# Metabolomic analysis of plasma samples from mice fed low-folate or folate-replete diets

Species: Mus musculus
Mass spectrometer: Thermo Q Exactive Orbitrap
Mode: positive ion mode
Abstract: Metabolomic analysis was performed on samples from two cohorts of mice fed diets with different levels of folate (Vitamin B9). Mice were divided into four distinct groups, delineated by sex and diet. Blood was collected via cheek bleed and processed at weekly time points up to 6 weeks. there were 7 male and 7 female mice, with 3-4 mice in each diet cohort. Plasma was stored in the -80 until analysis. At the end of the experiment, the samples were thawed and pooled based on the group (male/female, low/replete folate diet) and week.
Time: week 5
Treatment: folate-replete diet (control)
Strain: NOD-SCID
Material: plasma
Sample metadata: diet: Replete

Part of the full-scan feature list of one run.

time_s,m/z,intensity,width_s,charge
978,161.096,8.3e4,46,-
982,744.777,1.5e5,13,-
982,744.585,1.4e5,10,-
982,171.138,1.1e5,369,-
982,195.123,7.6e4,17,-
982,141.051,6.3e4,5,-
983,190.050,7.2e4,8,-
983,331.002,7.0e4,19,-
984,166.975,8.8e4,11,-
985,212.084,2.9e5,115,-
985,261.121,1.5e5,163,-
985,125.090,7.1e4,11,-
986,351.937,1.5e5,158,-
986,375.937,1.4e5,171,-
986,352.909,1.1e5,133,-
986,115.075,7.6e4,27,-
988,212.086,2.9e5,128,-
988,175.090,8.4e4,53,-
988,257.968,7.5e4,16,-
988,145.986,6.8e4,50,-
989,120.024,7.1e4,8,-
990,199.181,1.2e5,448,-
990,212.015,1.1e5,35,-
990,233.968,9.9e4,180,-
990,207.124,7.0e4,6,-
991,937.319,1.6e5,12,-
991,674.231,8.3e4,22,-
991,140.959,6.8e4,16,-
992,744.678,1.4e5,7,-
992,378.901,8.7e4,40,-
994,212.105,2.7e5,79,-
994,135.106,1.8e5,88,-
994,212.176,1.3e5,158,-
995,214.099,3.1e5,169,-
995,209.069,1.2e5,89,-
996,189.113,1.4e5,211,-
996,311.945,1.2e5,167,-
996,84.044,9.2e4,384,-
996,218.936,9.0e4,93,-
996,240.142,6.7e4,21,-
997,384.221,7.4e4,30,-
998,276.196,3.6e5,221,-
998,413.266,6.2e4,15,-
1000,164.067,9.0e4,19,-
1000,129.066,7.2e4,15,-
1000,116.115,6.3e4,23,-
1001,146.980,6.2e5,323,-
1001,744.583,1.0e5,15,-
1001,128.071,8.8e4,100,-
1001,161.096,7.7e4,15,-
1001,135.109,7.3e4,13,-
1002,193.095,2.7e5,132,-
1002,130.159,1.1e5,291,-
1003,190.050,7.7e4,37,-
1003,153.132,5.7e4,5,-
1005,194.085,3.4e5,153,-
1005,400.244,1.7e5,253,-
1005,322.910,1.1e5,231,-
1006,156.077,2.4e5,144,-
1006,251.000,7.3e4,91,-
1007,230.140,3.0e5,331,-
1007,173.137,9.8e4,98,-
1007,125.107,9.5e4,106,-
1008,202.069,6.5e4,7,-
1009,168.069,2.4e5,37,-
1009,212.013,1.3e5,174,-
1009,135.060,1.2e5,313,-
1009,119.090,1.0e5,29,-
1009,158.118,8.3e4,63,-
1011,166.098,1.8e5,317,-
1011,151.097,7.8e4,41,-
1011,82.014,6.6e4,12,-
1011,617.178,5.7e4,10,-
1013,274.944,1.1e5,112,-
1013,674.230,8.5e4,19,-
1014,290.087,6.9e4,16,-
1014,211.169,6.0e4,11,-
1017,143.040,2.3e5,120,-
1019,123.964,7.9e4,18,-
1020,109.101,2.0e5,181,-
1020,249.185,1.0e5,42,-
1020,378.900,8.7e4,42,-
1021,257.968,7.7e4,29,-
1021,140.959,5.8e4,15,-
1024,217.107,1.0e5,261,-
1024,164.067,9.0e4,13,-
1024,218.936,7.7e4,39,-
1024,236.082,7.1e4,15,-
1024,213.123,6.3e4,10,-
1025,744.679,1.8e5,12,-
1025,352.921,1.1e5,150,-
1025,240.142,5.4e4,11,-
1026,162.929,1.1e5,112,-
1028,277.199,8.4e4,110,-
1030,219.195,8.4e4,71,-
1030,151.112,7.9e4,80,-
1030,290.087,7.9e4,35,-
1030,434.334,7.6e4,15,-
1030,136.108,6.4e4,7,-
1031,135.107,2.0e5,89,-
